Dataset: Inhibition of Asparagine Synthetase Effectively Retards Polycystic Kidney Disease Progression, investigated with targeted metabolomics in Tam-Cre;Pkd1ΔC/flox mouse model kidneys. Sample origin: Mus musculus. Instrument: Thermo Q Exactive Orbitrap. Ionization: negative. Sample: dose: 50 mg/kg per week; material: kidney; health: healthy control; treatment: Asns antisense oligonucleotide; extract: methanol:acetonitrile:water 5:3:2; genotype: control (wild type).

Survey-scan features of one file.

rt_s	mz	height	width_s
193	227.041	7.4e4	2
193	365.250	7.0e4	2
193	645.130	7.0e4	2
193	900.505	6.6e4	5
194	430.216	8.2e4	4
194	431.356	7.5e4	2
194	389.335	7.5e4	10
194	71.014	6.9e4	3
194	291.200	6.6e4	2
194	575.454	6.6e4	3
194	342.173	6.3e4	3
194	599.544	4.0e5	3
194	392.318	8.9e4	2
194	669.458	7.7e4	3
194	411.348	6.9e4	4
194	365.237	8.3e4	3
194	843.595	7.3e4	13
194	614.563	7.0e4	9
195	83.025	7.0e5	1
195	106.041	5.0e5	2
195	433.333	8.4e4	3
195	117.932	1.5e5	2
195	117.926	1.0e5	8
195	129.019	1.3e5	15
195	103.040	7.6e4	7
196	593.373	4.2e5	31
196	97.328	1.1e5	3
196	596.348	9.6e4	20
196	126.965	5.4e5	8
196	83.025	5.2e5	1
197	377.300	2.1e5	10
197	452.278	1.2e5	10
197	403.289	7.8e4	6
197	352.207	7.6e4	4
197	654.461	7.6e4	6
197	366.217	7.5e4	3
197	855.595	7.5e4	6
197	865.579	6.7e4	12
197	393.278	4.9e5	2
197	403.306	2.3e5	2
197	100.926	6.7e4	4
197	223.118	6.3e4	10
198	831.595	7.5e4	20
198	573.310	6.9e4	2
198	155.071	6.2e4	3
199	137.987	6.5e4	5
199	743.641	7.1e4	2
199	221.082	6.8e4	14
199	201.113	6.5e4	4
200	599.544	5.9e5	2
200	83.058	2.6e5	8
200	365.237	1.4e5	2
200	431.356	1.1e5	2
200	83.169	9.7e4	7
200	355.285	9.6e4	3
200	575.453	6.4e4	3
201	106.041	7.6e5	2
201	116.931	7.3e5	4
201	848.446	1.2e5	7
201	249.078	6.9e4	3
201	344.174	8.2e4	2
201	680.478	7.9e4	2
201	342.247	6.4e4	8
202	83.025	6.3e5	2
202	721.502	3.4e5	8
202	750.527	1.3e5	7
202	248.582	1.2e5	3
202	133.052	7.4e4	1
202	695.466	6.9e4	1
202	116.935	1.7e5	1
203	99.926	4.6e5	11
203	295.264	2.1e5	3
203	359.296	1.2e5	2
203	173.046	5.1e5	13
203	116.936	1.0e5	2
203	597.368	9.9e4	12
203	144.923	8.1e4	5
203	783.500	7.3e4	10
203	133.992	7.0e4	19
203	116.914	7.2e4	6
204	180.034	3.0e5	18
204	94.981	2.4e5	49
204	240.077	1.5e5	15
204	430.216	1.4e5	1
204	655.456	9.8e4	2
204	353.200	7.0e4	4
204	159.030	6.7e4	5
204	793.536	6.7e4	8
204	450.297	6.4e4	12
204	80.917	5.7e5	15
204	78.919	5.3e5	5
204	587.339	5.2e5	14
204	847.443	2.0e5	10
204	614.358	1.8e5	9
204	679.546	1.3e5	9
204	237.099	1.0e5	20
204	585.360	9.6e4	12
204	306.197	8.0e4	5
204	126.965	5.3e5	4
204	397.254	1.1e5	5
204	875.493	6.4e4	2
205	169.051	6.6e4	24
205	126.965	5.5e5	15
205	99.926	4.5e5	6
205	138.890	1.1e5	4
205	443.260	7.0e4	5
205	470.261	6.4e4	3
205	97.328	8.8e4	5
205	127.001	8.1e4	26
205	612.386	7.2e4	8
205	589.336	2.4e5	9
205	588.342	2.1e5	10
205	486.274	7.3e4	5
206	201.113	7.7e4	13
206	407.266	7.3e4	16
206	731.436	7.2e4	11
208	116.926	6.3e5	2
208	155.002	4.2e5	3
208	276.054	8.9e4	8
208	180.034	2.6e5	2
208	377.299	1.2e5	7
208	444.244	6.6e4	3
208	423.384	6.5e4	3
208	302.073	6.3e4	8
208	486.275	8.5e4	2
208	295.264	7.5e4	2
209	116.925	2.5e5	5
209	80.917	5.0e5	5
209	116.935	9.7e4	1
209	185.118	6.8e4	6
209	534.354	9.6e4	6
209	366.217	9.5e4	2
209	468.290	7.7e4	11
209	699.597	7.1e4	2
210	429.213	7.9e5	2
210	369.301	3.5e5	2
210	443.242	2.5e5	12
210	678.553	2.2e5	6
210	669.298	1.8e5	12
210	445.239	1.6e5	3
210	421.148	1.5e5	8
210	573.310	1.3e5	4
210	446.170	1.2e5	6
210	654.461	9.3e4	3
210	196.029	8.6e4	4
210	392.317	8.4e4	4
210	276.058	8.4e4	10
210	97.328	7.5e4	3
210	704.569	7.5e4	15
210	538.377	7.4e4	4
210	795.551	6.9e4	8
210	266.151	6.4e4	6
210	285.098	6.4e4	6
210	299.045	6.4e4	9
210	551.362	6.2e4	8
210	240.081	9.4e4	12
210	866.591	6.7e4	12
210	297.120	6.8e4	16
210	275.054	7.9e5	26
210	774.537	6.0e5	9
210	173.046	4.9e5	8
210	677.550	3.4e5	13
210	485.272	3.4e5	11
210	467.287	3.0e5	23
210	365.164	2.8e5	14
210	611.384	2.0e5	28
210	430.216	2.0e5	2
210	478.294	1.4e5	7
210	121.030	1.2e5	12
210	590.339	1.1e5	6
210	287.114	1.1e5	3
210	755.527	9.6e4	4
210	155.866	9.5e4	3
210	309.174	9.2e4	2
210	327.180	8.3e4	4
210	677.449	8.3e4	21
210	389.284	7.1e4	8
210	845.567	7.1e4	15
210	873.459	6.6e4	8
210	521.387	6.5e4	4
211	536.406	8.1e4	10
211	106.041	2.9e5	2
211	794.547	1.1e5	11
211	99.926	3.8e5	1
211	132.900	4.3e5	6
211	218.852	1.2e5	14
212	248.582	1.3e5	5
212	352.206	8.1e4	4
212	419.151	4.4e5	10
212	277.051	3.3e5	20
212	569.329	1.6e5	13
212	653.459	1.5e5	5
212	371.138	1.1e5	12
212	97.328	7.0e4	4
212	869.185	6.4e4	5
212	99.926	3.9e5	2
212	194.049	1.3e5	1
212	513.355	1.0e5	2
212	307.194	1.0e5	8
212	821.567	9.2e4	3
212	759.509	6.8e4	8
213	78.919	4.8e5	6
213	213.150	7.1e4	8
214	78.919	4.9e5	2
214	389.296	7.8e4	3
214	165.019	2.7e5	89
214	325.311	8.5e4	5
214	349.091	6.3e4	6
215	175.080	6.3e4	7
215	561.438	6.3e4	5
215	83.025	6.6e5	1
215	106.041	6.3e5	2
215	366.218	7.1e4	2
215	80.917	5.1e5	5
215	99.926	4.3e5	2
216	116.921	1.6e5	3
216	199.098	6.7e4	25
217	99.926	5.2e5	1
217	222.121	9.6e4	6
217	343.886	8.7e4	9
217	420.153	7.1e4	12
217	214.859	2.2e5	12
217	345.168	7.2e4	11
217	862.433	7.1e4	5
217	169.051	6.3e4	4
217	344.175	1.1e5	9
217	227.015	6.3e4	9
218	368.362	6.7e4	5
218	342.178	3.4e5	8
218	347.094	1.2e5	7
218	135.042	7.0e4	3
218	108.423	7.0e4	4
218	570.331	6.8e4	2
218	116.964	6.2e4	6
218	156.945	7.5e5	6
218	112.986	7.3e5	4
218	160.943	1.6e5	12
218	116.940	9.9e4	4
218	740.523	7.5e4	3
218	284.262	6.3e4	1
218	171.048	7.0e4	28
219	320.244	9.8e4	5
219	451.291	6.8e4	6
219	567.536	5.0e5	3
219	758.660	2.4e5	4
219	383.190	1.4e5	2
219	153.869	1.2e5	7
219	570.466	1.0e5	4
219	401.141	1.0e5	8
219	652.425	7.9e4	6
219	65.015	6.4e4	6
220	78.919	5.4e5	8
220	319.241	5.3e5	3
220	589.469	4.6e5	4
220	329.270	3.6e5	4
220	321.238	1.6e5	3
220	591.321	1.6e5	7
220	68.174	1.2e5	4
220	888.449	7.4e4	4
220	99.926	6.8e5	4
220	156.945	6.6e5	2
220	138.890	8.8e4	4
220	377.299	8.1e4	3
220	217.854	5.2e5	16
220	757.657	4.5e5	4
220	194.906	2.1e5	9
220	342.173	1.4e5	5
220	273.075	1.1e5	5
220	70.816	1.1e5	2
220	345.282	1.1e5	3
220	759.660	9.2e4	2
220	130.957	8.1e4	9
220	523.349	2.2e5	4
220	112.955	1.6e5	8
221	501.110	7.9e4	5
221	100.926	9.8e4	6
221	174.934	7.5e4	12
221	115.950	6.9e4	7
221	156.945	7.0e5	4
221	99.926	5.9e5	5
221	87.009	5.1e5	6
221	201.958	4.3e5	12
221	161.914	2.2e5	4
221	862.433	7.6e4	3
221	276.058	7.0e4	3
221	112.986	5.7e5	5
221	136.863	1.3e5	4
222	116.936	1.1e5	8
222	181.014	6.8e4	6
222	513.365	6.8e4	4
222	116.946	6.3e4	14
222	309.280	7.1e5	4
222	535.403	1.9e5	4
222	389.292	1.6e5	11
222	525.201	8.9e4	9
222	115.921	7.1e4	2
222	85.030	6.6e4	4
222	116.924	3.8e5	2
222	869.184	9.9e4	2
222	867.186	9.4e4	10
222	639.575	6.8e4	3
223	126.965	5.5e5	16
223	103.004	5.2e5	4
223	132.923	9.7e4	7
223	189.040	7.6e4	6
223	87.009	6.7e5	2
223	116.941	1.7e5	2
223	223.118	9.2e4	7
223	261.985	6.7e4	8
224	116.933	3.1e5	6
224	366.218	1.2e5	4
224	534.354	8.1e4	4
224	158.935	7.6e4	2
224	232.091	7.3e4	2
224	159.030	6.9e4	6
224	367.358	2.4e5	9
224	217.072	2.0e5	4
224	152.986	1.5e5	4
224	241.072	1.4e5	2
224	97.066	1.1e5	6
224	287.994	9.2e4	3
224	585.528	9.0e4	4
224	425.364	6.5e4	3
224	87.009	7.3e5	2
224	100.934	5.3e5	10
224	329.288	1.8e5	2
224	864.449	1.6e5	3
224	535.413	1.6e5	3
224	136.863	1.6e5	2
224	453.271	1.5e5	5
224	210.044	1.4e5	3
224	243.087	1.3e5	3
224	875.493	1.2e5	3
224	275.114	1.1e5	2
224	301.129	1.1e5	3
224	790.531	9.8e4	3
224	418.299	9.4e4	2
224	240.059	9.3e4	3
224	229.144	9.1e4	3
224	536.406	8.6e4	3
224	80.975	8.3e4	2
224	113.061	7.5e4	3
224	101.934	7.2e4	2
224	161.100	7.2e4	3
224	367.222	6.3e4	4
224	103.004	7.6e5	1
224	159.066	5.3e5	3
224	215.093	4.7e5	3
224	106.041	4.5e5	2
224	285.083	4.3e5	3
224	207.106	3.0e5	3
224	129.056	2.9e5	3
224	245.103	2.9e5	5
224	902.522	2.9e5	2
224	201.077	2.5e5	3
224	259.119	2.3e5	3
224	273.098	2.3e5	3
224	101.024	2.2e5	3
224	579.357	1.9e5	3
224	229.108	1.8e5	2
224	203.056	1.8e5	4
224	594.376	1.6e5	4
224	143.071	1.5e5	6
224	171.066	1.5e5	2
224	389.324	1.4e5	6
224	411.170	1.4e5	4
224	899.494	1.3e5	2
224	231.124	1.2e5	3
224	215.056	1.1e5	5
224	378.294	9.9e4	4
224	317.161	9.2e4	2
224	465.307	9.0e4	5
224	241.108	8.8e4	4
224	839.436	8.5e4	2
224	297.120	8.4e4	3
224	131.071	8.2e4	3
224	331.140	8.1e4	4
224	245.067	7.8e4	6
224	317.124	7.6e4	5
224	113.024	7.6e4	3
224	301.166	7.3e4	4
224	287.150	7.1e4	3
224	212.999	6.5e4	3
224	233.067	6.5e4	2
225	117.019	5.2e5	3
225	78.919	5.2e5	13
225	80.917	5.0e5	8
225	299.099	4.9e5	34
225	161.046	2.7e5	2
225	425.185	2.7e5	5
225	449.295	2.6e5	3
225	346.993	2.2e5	2
225	72.993	2.2e5	3
225	403.325	2.0e5	3
225	863.566	1.8e5	2
225	389.326	1.7e5	3
225	203.092	1.6e5	2
225	243.124	1.1e5	3
225	73.030	1.0e5	5
225	303.109	1.0e5	2
